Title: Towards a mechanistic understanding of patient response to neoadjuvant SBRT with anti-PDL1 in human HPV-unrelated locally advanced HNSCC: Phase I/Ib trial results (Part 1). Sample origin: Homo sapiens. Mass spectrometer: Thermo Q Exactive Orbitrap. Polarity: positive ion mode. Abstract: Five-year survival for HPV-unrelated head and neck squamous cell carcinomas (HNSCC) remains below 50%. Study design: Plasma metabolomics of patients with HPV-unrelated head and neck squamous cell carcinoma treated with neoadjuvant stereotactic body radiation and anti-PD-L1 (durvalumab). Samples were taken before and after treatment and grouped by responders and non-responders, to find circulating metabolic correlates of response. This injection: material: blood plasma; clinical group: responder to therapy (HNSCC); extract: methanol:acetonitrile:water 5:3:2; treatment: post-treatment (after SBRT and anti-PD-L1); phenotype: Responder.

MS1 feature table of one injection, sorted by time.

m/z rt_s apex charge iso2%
177.009 246 7.1e4 - -
194.117 246 6.7e4 - -
695.020 246 5.2e4 - -
139.086 246 4.5e4 - -
281.247 246 3.7e4 - -
174.128 246 4.5e4 - -
85.048 246 3.7e4 - -
140.070 247 8.6e4 - -
85.067 247 6.0e4 - -
264.089 247 5.0e4 - -
241.216 247 4.7e4 - -
297.243 247 4.4e4 - -
170.117 247 3.8e4 - -
641.107 247 2.6e5 1 -
694.019 247 1.5e5 - -
581.097 247 1.1e5 - -
387.035 247 9.8e4 - -
932.194 247 8.7e4 - -
488.998 247 7.4e4 - -
612.182 247 5.5e4 - -
675.078 247 5.1e4 - -
706.041 247 5.1e4 - -
155.070 247 5.0e4 - -
127.075 247 4.9e4 - -
169.122 247 4.5e4 - -
157.061 247 4.5e4 - -
90.508 247 4.4e4 - -
156.077 247 4.3e4 - -
127.112 247 4.2e4 - -
126.091 247 4.1e4 - -
128.082 247 4.1e4 - -
481.156 247 3.9e4 - -
391.284 247 3.9e4 - -
108.056 247 3.5e4 - -
125.060 247 3.4e4 - -
146.045 247 1.2e5 - -
290.301 247 1.0e5 - -
295.934 247 9.8e4 - -
181.026 247 3.4e4 - -
167.081 247 3.3e4 - -
194.081 247 3.0e4 - -
332.048 248 6.7e4 - -
196.126 248 4.1e4 - -
658.223 248 4.1e4 - -
94.546 248 1.3e5 - -
110.522 248 1.1e5 - -
155.081 248 3.8e4 - -
292.966 248 8.4e4 - -
132.068 248 6.3e4 - -
867.088 248 4.7e4 - -
264.089 248 4.2e4 - -
83.082 248 4.1e4 - -
183.138 248 3.4e4 - -
73.029 248 3.2e4 - -
149.071 249 9.1e4 - -
70.041 249 5.9e4 - -
94.066 249 5.7e4 - -
877.277 249 5.1e4 - -
356.010 249 4.5e4 - -
933.196 249 4.3e4 - -
94.547 249 1.0e5 - -
113.108 249 9.0e4 - -
158.538 249 6.1e4 - -
83.041 249 5.1e4 - -
162.065 249 4.3e4 - -
151.112 249 3.5e4 - -
143.039 250 2.7e5 - -
199.029 250 9.5e4 - -
110.522 250 8.8e4 - -
952.169 250 6.6e4 - -
928.193 250 5.8e4 - -
338.526 250 5.5e4 - -
290.304 250 2.2e5 - -
295.930 250 2.1e5 - -
171.034 250 1.2e5 - -
352.015 250 9.3e4 - -
629.104 250 8.7e4 - -
643.103 250 8.6e4 - -
469.177 250 7.6e4 - -
684.202 250 7.5e4 - -
527.182 250 6.5e4 - -
372.071 250 6.3e4 - -
357.066 250 5.2e4 - -
470.988 250 4.9e4 - -
143.070 250 4.5e4 - -
155.993 250 4.4e4 - -
89.009 250 4.4e4 - -
130.123 250 4.2e4 - -
256.263 250 4.2e4 - -
557.174 250 4.2e4 - -
153.033 250 3.9e4 - -
815.181 250 3.9e4 - -
268.979 250 3.6e4 - -
137.096 250 3.4e4 - -
268.103 250 2.7e5 - -
585.187 250 1.8e5 1 -
481.157 250 5.3e4 - -
98.014 250 5.2e4 - -
242.982 250 4.7e4 - -
333.050 250 4.6e4 - -
162.076 250 4.5e4 - -
233.138 250 4.2e4 - -
137.060 250 4.1e4 - -
233.077 250 3.6e4 - -
224.068 250 3.3e4 - -
695.021 250 3.2e4 - -
138.091 250 3.1e4 - -
521.136 251 4.1e4 - -
199.169 251 3.5e4 - -
198.992 251 3.5e4 - -
269.247 251 3.1e4 - -
145.097 252 6.5e4 - -
290.312 252 1.2e5 - -
537.148 252 5.7e4 - -
175.514 252 5.3e4 - -
241.074 252 3.5e4 - -
195.138 252 3.2e4 - -
140.070 252 7.1e4 - -
159.036 252 3.9e4 - -
75.101 252 3.4e4 - -
218.085 252 3.0e4 - -
110.522 253 7.8e4 - -
127.075 253 4.8e4 - -
521.117 253 3.9e4 - -
149.060 253 3.4e4 - -
103.059 253 3.3e4 - -
110.009 253 3.2e4 - -
171.101 253 3.1e4 - -
98.097 253 3.0e4 - -
140.034 253 2.9e4 - -
69.071 253 2.8e4 - -
107.086 253 2.7e4 - -
168.123 253 2.6e4 - -
332.056 253 5.1e4 - -
88.113 253 2.9e4 - -
147.113 254 3.6e4 - -
83.041 254 3.4e4 - -
173.030 254 8.4e4 - -
428.037 254 7.8e4 - -
292.965 254 7.5e4 - -
102.533 254 4.6e4 - -
224.067 254 3.8e4 - -
173.514 254 3.6e4 - -
174.514 254 3.5e4 - -
197.153 254 3.2e4 - -
184.097 254 3.1e4 - -
150.077 254 3.1e4 - -
69.034 254 3.0e4 - -
88.040 254 1.8e5 - -
181.122 254 3.6e4 - -
196.154 254 3.5e4 - -
153.054 254 2.9e4 - -
138.066 254 2.9e4 - -
127.112 255 4.3e4 - -
143.107 255 3.3e4 - -
374.099 255 3.1e4 - -
307.113 255 3.1e4 - -
128.046 255 2.9e4 - -
185.117 255 2.9e4 - -
124.040 255 1.8e5 - -
295.923 255 1.6e5 - -
175.533 255 6.7e4 - -
704.210 255 4.5e4 - -
137.059 255 3.0e4 - -
105.091 255 2.5e4 - -
293.232 256 8.2e4 - -
183.138 256 4.4e4 - -
447.099 256 3.5e4 - -
146.980 256 4.0e4 - -
317.084 257 2.3e5 - -
321.022 257 6.2e4 - -
607.169 257 4.8e4 - -
116.524 257 3.5e4 - -
137.071 257 3.0e4 - -
71.050 257 2.6e4 - -
184.097 258 4.7e4 - -
158.538 258 4.6e4 - -
140.034 258 2.8e4 - -
150.077 258 2.7e4 - -
538.145 258 4.1e4 - -
166.528 258 3.5e4 - -
88.113 258 3.4e4 - -
174.128 258 3.2e4 - -
185.154 258 2.8e4 - -
290.302 258 1.0e5 - -
94.066 258 4.6e4 - -
730.242 258 3.4e4 - -
224.128 258 3.2e4 - -
167.081 258 3.2e4 - -
178.084 258 3.0e4 - -
207.033 258 2.7e4 - -
623.135 259 1.4e5 - -
661.083 259 4.1e4 - -
352.015 259 3.4e4 - -
368.995 259 3.4e4 - -
353.026 259 3.3e4 - -
90.508 259 3.3e4 - -
143.070 259 3.3e4 - -
125.964 259 2.6e4 - -
297.243 259 3.7e4 - -
183.101 259 3.7e4 - -
137.059 259 3.4e4 - -
70.041 259 3.4e4 - -
194.117 259 3.3e4 - -
69.034 259 3.1e4 - -
374.098 259 2.8e4 - -
140.070 260 8.1e4 - -
83.039 260 2.9e4 - -
295.930 260 1.3e5 - -
83.536 260 4.9e4 - -
132.068 260 4.8e4 - -
612.161 260 2.8e4 - -
127.075 260 5.1e4 - -
198.992 261 4.2e4 - -
85.048 261 3.5e4 - -
290.311 262 1.0e5 - -
370.999 262 3.8e4 - -
71.050 262 3.7e4 - -
521.117 262 3.0e4 - -
429.088 262 2.9e4 - -
115.123 262 2.6e4 - -
338.017 262 2.6e4 - -
122.097 262 2.5e4 - -
138.091 262 3.6e4 - -
132.004 262 3.5e4 - -
209.153 262 2.7e4 - -
303.023 263 3.4e4 - -
372.070 263 3.3e4 - -
179.106 263 2.8e4 - -
196.097 263 2.8e4 - -
111.519 263 7.6e4 - -
178.086 263 3.1e4 - -
269.247 263 3.0e4 - -
69.071 263 3.4e4 - -
257.074 264 1.2e5 - -
141.051 264 4.4e4 - -
185.153 264 3.8e4 - -
137.096 264 3.7e4 - -
333.050 264 3.4e4 - -
538.145 264 3.1e4 - -
595.135 264 2.9e4 - -
125.964 264 2.9e4 - -
107.071 264 2.6e4 - -
607.169 264 4.2e4 - -
163.060 264 3.5e4 - -
121.101 264 3.5e4 - -
178.009 264 3.3e4 - -
150.077 264 2.8e4 - -
237.221 264 2.2e4 - -
146.060 264 2.6e4 - -
133.101 264 2.5e4 - -
224.067 265 3.6e4 - -
207.033 265 3.0e4 - -
290.305 265 1.4e5 - -
295.926 265 1.4e5 - -
98.014 265 5.7e4 - -
293.007 265 5.5e4 - -
287.149 265 4.9e4 - -
99.092 265 3.8e4 - -
200.092 265 3.4e4 - -
730.242 265 3.1e4 - -
193.122 265 3.1e4 - -
100.033 265 3.0e4 - -
130.077 265 2.6e4 - -
132.068 265 2.8e4 - -
196.126 266 3.8e4 - -
667.175 266 3.8e4 - -
114.063 266 3.7e4 - -
233.138 266 3.7e4 - -
128.082 266 3.6e4 - -
113.096 266 3.1e4 - -
335.118 266 3.1e4 - -
952.169 266 2.9e4 - -
107.086 266 2.8e4 - -
152.036 266 2.7e4 - -
350.014 267 5.5e4 - -
212.091 267 2.8e4 - -
92.523 267 2.4e4 - -
295.921 267 5.3e4 - -
290.313 267 5.2e4 - -
510.186 267 3.4e4 - -
149.060 267 3.0e4 - -
70.041 267 2.9e4 - -
137.987 267 2.5e4 - -
162.076 267 4.7e4 - -
196.097 267 3.7e4 - -
184.097 267 2.9e4 - -
253.216 267 2.8e4 - -
109.029 267 2.8e4 - -
307.113 268 4.9e4 - -
629.152 268 4.7e4 - -
150.027 268 3.3e4 - -
374.098 268 2.9e4 - -
127.058 268 2.4e4 - -
82.015 268 2.4e4 - -
127.075 268 5.9e4 - -
203.102 268 4.5e4 - -
338.016 268 4.3e4 - -
435.170 268 3.8e4 - -
297.243 268 3.3e4 - -
106.050 268 2.1e4 - -
85.048 268 3.0e4 - -
235.133 268 2.7e4 - -
133.101 269 2.7e4 - -
75.101 270 2.9e4 - -
104.031 270 2.7e4 - -
153.993 270 2.6e4 - -
153.055 270 3.0e4 - -
174.128 270 2.8e4 - -
140.070 271 7.0e4 - -
357.008 271 6.5e4 - -
332.206 271 3.9e4 - -
168.016 271 3.5e4 - -
97.515 271 2.9e4 - -
200.128 271 2.9e4 - -
224.128 271 2.9e4 - -
130.077 271 2.8e4 - -
147.076 271 2.8e4 - -
147.065 271 2.7e4 - -
125.023 271 2.7e4 - -
152.995 271 2.6e4 - -
132.068 271 2.6e4 - -
676.046 271 2.5e4 - -
355.011 271 9.9e4 - -
295.927 271 9.1e4 - -
202.029 271 2.7e4 - -
80.025 271 2.6e4 - -
338.064 271 2.3e4 - -
360.150 272 3.3e4 - -
107.071 272 3.1e4 - -
369.351 272 3.3e4 - -
100.510 272 2.9e4 - -
158.986 272 2.9e4 - -
113.096 272 2.5e4 - -
125.964 272 2.5e4 - -
352.015 273 2.9e4 - -
210.061 273 2.6e4 - -
186.112 273 2.0e4 - -
612.184 273 3.0e4 - -
150.077 273 2.6e4 - -
76.076 273 2.3e4 - -
103.087 273 2.5e4 - -
140.070 274 6.4e4 - -
69.071 274 2.9e4 - -
152.036 274 2.3e4 - -
100.033 275 3.7e4 - -
159.065 275 3.5e4 - -
182.092 275 2.7e4 - -
196.097 275 2.5e4 - -
172.169 275 2.1e4 - -
295.930 275 6.5e4 - -
292.961 275 4.0e4 - -
521.117 275 2.5e4 - -
595.135 275 2.2e4 - -
162.076 276 3.4e4 - -
75.101 276 2.8e4 - -
297.243 276 2.5e4 - -
90.508 276 2.2e4 - -
281.247 276 2.3e4 - -
373.016 276 5.1e4 - -
359.006 276 4.0e4 - -
435.169 276 3.6e4 - -
128.082 276 3.5e4 - -
150.077 276 3.3e4 - -
167.081 276 3.3e4 - -
357.066 276 3.3e4 - -
150.027 276 3.1e4 - -
374.098 276 3.0e4 - -
388.046 276 2.8e4 - -
168.123 276 2.8e4 - -
71.030 276 2.7e4 - -
521.137 277 3.1e4 - -
269.247 277 2.9e4 - -
147.076 277 2.4e4 - -
233.138 277 4.0e4 - -
331.283 277 3.7e4 - -
447.099 277 3.0e4 - -
73.029 277 2.8e4 - -
97.065 277 2.8e4 - -
105.111 278 8.9e4 - -
188.128 278 2.4e4 - -
146.060 278 2.3e4 - -
268.978 278 3.3e4 - -
171.076 278 3.0e4 - -
106.050 278 3.0e4 - -
120.066 278 2.8e4 - -
157.097 278 2.5e4 - -
81.034 279 2.8e4 - -
127.075 279 6.1e4 - -
207.032 279 2.6e4 - -
155.975 279 2.5e4 - -
108.056 279 2.3e4 - -
133.050 279 2.1e4 - -
71.030 280 2.7e4 - -
174.112 280 2.6e4 - -
128.045 281 2.3e4 - -
127.075 281 5.7e4 - -
154.123 281 2.6e4 - -
103.087 282 3.4e4 - -
145.097 282 2.6e4 - -
